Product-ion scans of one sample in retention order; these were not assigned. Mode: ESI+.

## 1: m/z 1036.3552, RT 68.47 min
476.559 18
587.867 21
629.843 21
698.930 20
740.955 19
824.952 21
978.153 24
1005.331 20
1019.446 67
1020.239 100

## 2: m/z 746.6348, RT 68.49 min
184.185 23
550.851 4
552.849 100
553.707 4
605.854 54
686.994 5
690.859 5
728.009 16
728.971 69
729.959 7

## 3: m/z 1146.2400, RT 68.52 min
552.781 57
559.557 12
561.660 15
566.839 8
568.849 7
580.906 14
585.675 23
594.778 100
1114.200 64
1128.380 20

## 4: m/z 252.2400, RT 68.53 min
124.131 15
125.070 26
148.087 14
151.965 33
155.950 31
166.215 100
167.812 16
175.218 7
197.090 7
220.211 16

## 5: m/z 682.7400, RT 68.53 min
143.154 3
551.818 6
624.839 3
626.021 4
626.879 5
633.856 3
647.041 9
647.847 11
663.923 12
664.919 100

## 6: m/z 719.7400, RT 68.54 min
578.755 19
658.961 4
659.948 6
661.925 14
662.847 100
663.851 63
683.967 7
700.976 35
701.978 63
702.970 14

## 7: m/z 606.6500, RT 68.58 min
548.782 17
556.818 7
587.844 25
588.822 100
589.872 23

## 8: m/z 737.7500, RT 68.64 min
480.681 16
606.855 25
675.030 12
679.915 11
681.717 100
701.974 13
702.940 22
719.094 19
719.988 87
721.045 17

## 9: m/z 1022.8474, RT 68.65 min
436.474 48
464.556 36
559.731 55
587.738 100
615.796 27
684.815 31
712.801 26
740.778 15
756.823 22
1005.202 23

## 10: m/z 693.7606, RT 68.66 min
189.193 8
231.237 35
273.320 41
592.887 8
633.792 10
635.941 13
658.874 8
674.938 31
675.908 100
676.872 48

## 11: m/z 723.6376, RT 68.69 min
578.921 19
606.984 24
663.014 27
663.954 31
665.966 15
667.733 19
689.028 12
704.987 77
705.925 100
706.849 34

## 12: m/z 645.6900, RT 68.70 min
477.713 7
561.790 7
585.811 5
587.753 12
589.849 6
603.833 8
609.793 8
626.915 14
627.867 100
628.956 9

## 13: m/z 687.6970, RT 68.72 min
319.327 20
320.335 4
590.906 3
628.798 4
629.977 4
630.938 5
658.924 11
669.894 22
670.889 100
671.775 4

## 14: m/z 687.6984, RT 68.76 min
519.804 7
555.838 7
561.793 10
603.946 7
627.888 13
629.906 11
631.870 9
651.907 12
668.992 14
669.928 100

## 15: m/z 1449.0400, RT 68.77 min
847.773 28
848.656 45
855.877 31
871.785 47
872.733 36
873.753 71
874.674 41
875.743 43
1415.316 31
1431.571 100

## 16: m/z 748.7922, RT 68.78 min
554.868 10
607.783 9
618.861 6
690.983 15
692.852 12
705.730 8
713.073 8
730.088 9
731.004 100
732.024 35

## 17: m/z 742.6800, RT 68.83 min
467.573 19
495.605 38
523.608 21
524.644 73
525.654 100
552.753 8
553.657 14
601.736 11
723.939 39
724.940 61

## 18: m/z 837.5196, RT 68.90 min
340.136 51
445.027 16
749.947 13
778.873 59
779.927 17
780.866 100
781.914 77
819.022 51
820.000 75
820.813 62

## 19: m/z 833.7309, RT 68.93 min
577.763 14
648.932 12
773.997 17
776.001 21
777.947 42
788.040 12
798.076 14
815.123 36
815.988 100
816.955 36

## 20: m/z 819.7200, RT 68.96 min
519.625 9
520.622 15
547.695 49
548.672 100
549.719 6
550.694 5
575.689 7
576.700 18
802.255 7
802.971 27

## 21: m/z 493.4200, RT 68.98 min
109.109 34
123.125 27
135.082 31
155.192 27
183.185 62
209.252 37
219.269 40
237.261 100
257.293 98
285.228 66

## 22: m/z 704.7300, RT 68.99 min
184.121 11
364.376 6
644.584 6
646.921 9
648.758 10
669.044 10
669.941 7
686.101 24
686.921 100
687.906 66

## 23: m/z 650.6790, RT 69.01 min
324.377 26
590.961 7
615.875 4
618.879 4
620.910 4
621.947 9
622.944 6
632.090 6
632.927 100
633.851 10

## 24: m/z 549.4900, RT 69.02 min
548.875 100
549.808 33

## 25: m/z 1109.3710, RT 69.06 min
506.575 20
548.650 15
605.767 15
992.410 19
1008.222 15
1036.227 15
1048.345 20
1052.201 30
1092.360 100
1093.188 33

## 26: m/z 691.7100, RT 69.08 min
550.795 34
578.813 10
633.942 6
635.779 44
654.962 9
656.030 10
663.929 8
672.956 47
673.935 100
674.867 14

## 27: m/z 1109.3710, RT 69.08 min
522.787 10
548.614 48
553.817 22
554.865 40
555.856 53
556.866 15
997.277 11
1051.290 17
1091.317 100
1092.444 27

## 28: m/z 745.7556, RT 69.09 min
603.741 7
604.769 37
685.860 9
688.022 10
689.837 79
690.440 8
710.015 11
727.135 10
727.982 100
728.975 5

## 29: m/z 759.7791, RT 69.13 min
184.145 13
504.427 5
703.015 4
703.894 19
713.919 20
724.004 9
727.997 6
741.043 8
741.975 100
742.942 8

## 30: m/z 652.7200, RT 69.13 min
268.271 9
295.300 64
296.303 100
297.306 45
323.331 51
324.334 100
325.337 49
328.357 7
352.367 7
634.681 8

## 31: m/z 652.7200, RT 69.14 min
564.801 20
589.847 10
592.876 8
596.848 17
606.829 16
607.797 6
616.822 9
633.866 24
634.877 100
635.758 18

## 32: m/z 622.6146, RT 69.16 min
103.039 7
267.268 10
282.316 36
298.311 3
300.327 3
323.331 9
324.326 4
370.332 13
604.645 14
622.606 100

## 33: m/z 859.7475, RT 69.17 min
106.918 4
108.934 5
148.191 4
184.073 100
620.509 4
647.805 4
652.763 5

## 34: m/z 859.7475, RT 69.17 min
674.931 18
719.020 15
800.158 21
802.000 29
803.177 15
804.059 24
824.233 16
841.181 30
842.119 100
843.020 30

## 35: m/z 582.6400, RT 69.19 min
268.766 5
296.786 11
297.835 9
324.804 12
325.824 12
352.828 6
353.896 8
563.211 18
564.150 100
565.127 7

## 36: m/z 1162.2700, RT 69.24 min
580.639 51
581.642 100
582.646 52

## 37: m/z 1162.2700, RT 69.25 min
580.893 52
581.840 100
582.808 50
583.569 3

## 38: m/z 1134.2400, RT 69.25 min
296.331 5
297.334 5
551.587 3
552.608 50
553.611 100
554.615 49
580.640 52
581.642 96
582.646 53

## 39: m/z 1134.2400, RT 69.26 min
552.854 48
553.819 86
554.820 46
580.872 46
581.859 100
582.869 49

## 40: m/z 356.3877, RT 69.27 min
97.093 26
137.140 93
148.155 42
155.205 29
164.184 100
283.288 47
312.350 63
321.096 55
326.934 31
341.133 28

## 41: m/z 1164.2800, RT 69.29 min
580.641 15
581.642 67
582.646 100
583.649 64
584.652 16

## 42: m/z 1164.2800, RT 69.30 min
580.845 17
581.861 67
582.829 100
583.828 68
584.818 17

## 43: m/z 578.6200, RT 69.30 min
93.928 2
174.218 2
268.986 2
296.138 2
356.386 2
361.927 2
377.778 2
578.621 100

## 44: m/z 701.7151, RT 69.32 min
477.702 7
575.773 6
582.828 8
583.878 20
584.899 6
645.924 10
665.955 11
682.971 10
683.921 100
684.844 7

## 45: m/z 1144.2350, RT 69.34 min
541.587 42
564.883 84
566.979 15
569.601 12
580.810 100
583.606 25
593.072 12
635.270 11
1028.225 13
1040.562 13

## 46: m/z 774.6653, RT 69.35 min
184.061 2
580.878 100
739.071 2
756.038 8
757.055 20
757.994 3

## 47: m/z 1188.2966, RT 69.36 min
100.870 7
296.331 16
300.325 9
328.357 9
352.396 11
580.639 100
581.639 12
607.661 12
608.668 89
978.636 7

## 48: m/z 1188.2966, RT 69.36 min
580.846 76
581.871 10
582.853 4
606.895 5
607.896 11
608.894 100

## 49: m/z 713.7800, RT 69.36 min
132.138 18
133.142 6
580.641 6
581.643 45
582.646 100

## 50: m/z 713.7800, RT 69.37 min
580.874 17
581.869 100
582.824 78
583.768 2
695.887 3

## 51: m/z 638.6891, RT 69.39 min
422.717 5
508.689 4
562.631 4
565.411 4
578.898 10
580.747 5
582.673 15
608.908 5
620.746 100
621.867 30

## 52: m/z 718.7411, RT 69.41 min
184.144 3
577.718 22
661.991 3
662.929 7
672.973 3
683.939 10
686.944 6
699.965 6
701.045 35
701.940 100

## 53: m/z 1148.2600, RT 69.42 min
566.892 47
567.862 94
568.836 48
580.892 41
581.865 100
582.870 43
583.872 2
1130.334 3
1148.266 7

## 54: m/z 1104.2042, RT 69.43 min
268.299 2
296.331 3
524.577 100
552.608 29
580.640 100

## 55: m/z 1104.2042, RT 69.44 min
524.748 80
552.782 27
580.785 100
581.527 6

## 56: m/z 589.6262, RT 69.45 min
571.076 100

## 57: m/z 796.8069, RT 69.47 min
524.718 5
525.750 6
526.691 6
551.769 5
655.879 5
684.874 10
739.908 8
740.869 100
779.007 23
779.933 4

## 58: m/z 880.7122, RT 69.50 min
597.696 15
598.746 17
599.783 34
600.700 26
611.819 15
825.009 14
846.044 20
862.117 39
863.109 100
864.021 28

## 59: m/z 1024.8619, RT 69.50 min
279.326 6
464.522 71
543.727 6
561.692 100
562.366 5
686.812 36
714.754 16
784.841 17
1006.549 4
1007.224 12

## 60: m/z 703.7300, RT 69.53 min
184.040 9
364.395 17
365.397 16
631.866 19
647.797 16
667.946 21
671.898 14
684.976 26
685.917 100
686.899 10

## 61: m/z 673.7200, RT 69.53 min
491.815 4
547.719 5
560.909 8
615.895 6
617.918 6
637.882 6
641.971 4
655.033 8
655.944 100
656.746 12

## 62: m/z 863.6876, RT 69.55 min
197.108 100
653.804 26
667.775 37
713.777 25
767.854 20
781.890 26
807.920 21
831.940 63
832.945 26
845.991 46

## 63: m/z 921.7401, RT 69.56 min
580.847 42
599.718 34
600.762 41
601.736 31
602.714 31
626.708 15
861.820 14
903.112 13
904.065 36
905.002 100

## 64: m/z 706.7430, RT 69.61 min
184.070 3
622.919 4
653.858 12
671.889 100
672.846 3
687.961 5
688.976 21
689.927 33

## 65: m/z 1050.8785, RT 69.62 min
464.523 56
569.752 7
587.741 100
632.881 2
686.821 3
712.802 27
740.868 13
784.864 13
1032.669 2
1033.291 8

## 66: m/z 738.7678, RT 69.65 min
580.806 26
606.812 33
607.844 96
674.003 30
680.972 25
682.962 22
703.947 23
720.231 16
720.921 100
721.874 21

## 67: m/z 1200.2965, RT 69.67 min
580.894 39
581.922 37
596.683 60
603.773 30
613.825 40
614.800 48
620.963 89
622.015 100
640.758 38
1183.368 35

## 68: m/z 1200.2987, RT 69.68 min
580.886 47
594.850 9
596.755 26
597.751 29
611.747 9
613.712 37
620.939 100
639.768 24
641.846 33
1182.340 14

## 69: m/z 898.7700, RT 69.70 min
467.530 6
551.676 9
599.718 14
600.710 27
601.714 27
602.694 5
627.725 4
863.980 5
881.034 28
881.995 100

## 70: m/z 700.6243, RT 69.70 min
390.408 4
580.813 4
581.849 28
582.862 100
583.843 36
642.720 3
681.951 14
683.070 29
683.819 100

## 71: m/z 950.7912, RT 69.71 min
109.101 3
184.073 17
370.404 9
580.639 100
581.642 45

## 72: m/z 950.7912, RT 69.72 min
465.560 3
493.572 10
509.539 7
580.844 100
581.830 39
603.809 9
763.911 7
791.931 5
792.887 2
933.106 3

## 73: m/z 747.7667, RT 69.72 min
184.141 9
553.910 5
606.815 24
688.002 6
691.930 7
705.768 5
712.041 12
729.182 11
730.002 100
730.993 14

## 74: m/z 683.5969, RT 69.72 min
115.021 51
132.138 18
135.080 6
143.016 100
149.096 5
161.027 7
201.128 30
202.131 15
552.608 95
580.640 25

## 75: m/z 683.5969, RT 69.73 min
143.019 3
201.147 3
413.433 100
431.415 11
552.779 45
580.823 12
665.883 4

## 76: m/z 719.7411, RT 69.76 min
184.104 4
579.760 5
662.907 4
663.797 7
664.917 5
685.007 5
685.922 32
701.951 13
702.936 62
703.904 100

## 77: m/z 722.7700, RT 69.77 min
647.934 8
662.874 9
666.965 13
667.708 14
669.975 15
687.103 7
687.936 47
703.993 26
704.979 62
705.902 100

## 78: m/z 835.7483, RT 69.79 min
513.347 6
527.363 8
541.380 6
555.393 6
583.430 6
597.449 6
667.525 8
723.584 100
779.646 87
816.889 6

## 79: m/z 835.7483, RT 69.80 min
555.553 3
639.718 4
653.713 3
709.724 3
723.759 12
779.859 100
780.674 4
817.194 3
818.098 10
818.985 5

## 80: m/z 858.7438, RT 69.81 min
549.670 16
559.658 33
561.675 81
573.645 51
575.684 14
587.681 66
601.706 25
823.949 15
841.083 15
841.982 100

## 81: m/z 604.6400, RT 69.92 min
322.395 7
450.670 7
492.774 5
506.731 9
534.684 4
548.789 7
576.873 9
585.893 9
586.822 100
587.788 11

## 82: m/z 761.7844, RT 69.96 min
125.000 3
184.073 100
185.077 13
705.661 3

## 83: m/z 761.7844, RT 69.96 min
184.158 76
185.179 10
477.726 6
703.824 7
704.899 11
705.867 42
725.993 12
743.024 14
743.988 100
744.941 18

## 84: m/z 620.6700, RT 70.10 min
242.299 9
296.343 29
550.847 10
560.709 9
578.829 10
585.842 6
590.836 8
592.871 8
602.771 100
603.888 25

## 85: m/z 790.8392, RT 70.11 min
184.108 3
492.697 3
605.717 100
606.590 2
733.050 3
733.987 3
735.002 5
772.062 14
773.014 46
773.985 14

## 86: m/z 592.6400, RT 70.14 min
338.507 52
354.499 76
382.528 81
574.830 100

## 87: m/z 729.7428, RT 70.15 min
390.441 8
533.706 10
547.674 12
561.780 11
589.764 9
645.854 10
673.867 9
693.952 11
711.099 14
711.969 100

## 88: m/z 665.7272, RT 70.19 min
608.817 25
609.658 44
619.999 13
630.740 20
646.995 42
647.911 100
648.932 55

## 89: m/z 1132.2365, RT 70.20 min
268.300 5
296.331 25
300.326 2
324.362 7
352.395 4
534.600 5
552.608 97
562.630 7
580.639 100

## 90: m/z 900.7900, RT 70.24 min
576.700 5
599.687 9
600.734 23
601.724 33
602.744 37
603.721 33
629.737 6
866.120 7
883.134 31
884.029 100

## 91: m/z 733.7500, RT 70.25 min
156.172 25
184.150 18
578.915 16
620.936 17
677.791 42
697.010 10
697.950 9
714.952 44
715.992 100
716.910 33

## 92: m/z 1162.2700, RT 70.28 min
268.300 3
296.331 8
297.334 5
324.362 6
325.366 6
352.393 4
563.631 7
580.639 51
581.642 100
582.645 53

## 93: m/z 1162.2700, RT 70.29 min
580.895 53
581.844 100
582.815 53
583.577 4

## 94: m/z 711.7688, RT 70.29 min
132.138 18
580.640 100
594.656 12

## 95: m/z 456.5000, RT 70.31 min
300.326 27
301.329 100
302.333 85
340.381 5
368.415 2

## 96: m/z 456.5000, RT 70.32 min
303.068 100
303.816 23
367.754 11
368.721 15
372.726 6
398.026 5
409.665 18
410.820 17
412.681 6
439.652 12

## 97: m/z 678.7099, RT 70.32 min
357.664 3
548.773 2
590.838 11
594.881 9
622.815 3
643.925 4
650.919 2
659.940 78
660.913 100
661.901 32

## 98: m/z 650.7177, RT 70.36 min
301.130 4
594.916 3
620.999 3
632.109 8
633.045 58
633.906 100
634.559 4

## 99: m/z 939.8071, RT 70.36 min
95.086 61
97.102 60
102.128 60
106.918 53
109.101 83
123.117 90
233.829 56
425.094 51
849.790 100
905.322 58

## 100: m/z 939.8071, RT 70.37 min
849.159 10
850.068 15
879.447 9
880.189 13
881.340 9
882.202 17
904.207 13
921.236 28
922.212 100
923.132 17

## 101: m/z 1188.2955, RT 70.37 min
352.394 3
562.624 3
580.639 93
581.637 7
582.649 5
594.655 57
606.657 3
607.661 7
608.669 100
1034.735 3

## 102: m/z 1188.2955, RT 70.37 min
580.840 96
581.807 9
582.804 3
594.835 54
595.505 2
606.867 4
608.016 9
608.851 100
609.572 5

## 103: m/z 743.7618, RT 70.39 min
407.486 7
463.558 6
491.654 6
519.794 6
533.743 6
685.940 7
687.887 8
707.907 10
725.130 9
726.005 100

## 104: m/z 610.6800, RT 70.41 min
352.675 9
353.663 14
592.019 100
593.097 6

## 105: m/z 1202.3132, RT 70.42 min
296.332 3
352.394 4
594.655 100
595.659 92
608.670 96
609.674 99

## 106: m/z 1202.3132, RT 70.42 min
594.922 96
595.904 93
596.975 2
608.957 100
609.894 93
610.518 6

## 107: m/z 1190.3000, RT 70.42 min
296.331 19
297.334 11
352.393 14
353.397 10
580.639 52
581.642 100
582.646 43
608.670 45
609.674 97
610.677 52

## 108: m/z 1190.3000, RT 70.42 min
580.869 48
581.871 92
582.860 45
594.859 3
595.877 8
596.835 4
608.886 48
609.890 100
610.873 53

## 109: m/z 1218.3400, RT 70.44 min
296.332 2
608.670 49
609.674 100
610.678 48

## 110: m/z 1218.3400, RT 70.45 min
608.886 52
609.870 100
610.850 50

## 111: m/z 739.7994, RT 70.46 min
132.138 18
133.142 3
608.670 19
609.674 100

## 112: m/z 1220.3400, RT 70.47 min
297.336 3
608.670 17
609.674 67
610.678 100
611.681 67
612.684 17

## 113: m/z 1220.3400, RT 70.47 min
608.939 17
609.927 69
610.884 100
611.852 67
612.834 16

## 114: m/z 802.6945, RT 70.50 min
184.228 6
606.975 6
608.900 100
745.984 17
746.947 99
757.153 6
767.028 7
771.035 6
785.061 57
786.049 5

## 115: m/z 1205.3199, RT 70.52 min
296.331 14
353.399 12
594.654 32
595.658 100
596.662 94
597.665 30
608.671 31
609.673 91
610.678 96
611.679 29

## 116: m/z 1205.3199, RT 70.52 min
577.823 4
594.861 40
595.832 100
596.880 90
597.955 32
608.879 35
609.901 92
610.902 98
611.952 35
1187.401 2

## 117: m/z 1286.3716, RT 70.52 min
300.327 3
323.331 100
356.389 5
608.670 58
678.707 25
683.585 6
1268.502 3

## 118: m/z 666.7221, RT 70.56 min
373.824 7
386.754 8
550.754 6
555.805 6
603.861 38
611.710 20
632.020 6
632.828 10
649.710 100
650.780 39

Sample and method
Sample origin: Homo sapiens
MS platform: LTQ Orbitrap Velos
Study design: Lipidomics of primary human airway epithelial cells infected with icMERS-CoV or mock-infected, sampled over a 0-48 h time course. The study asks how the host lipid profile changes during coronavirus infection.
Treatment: mock infection
Time: 24 h
Method: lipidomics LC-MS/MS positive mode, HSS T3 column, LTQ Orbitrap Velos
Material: primary human airway epithelial cells
Title: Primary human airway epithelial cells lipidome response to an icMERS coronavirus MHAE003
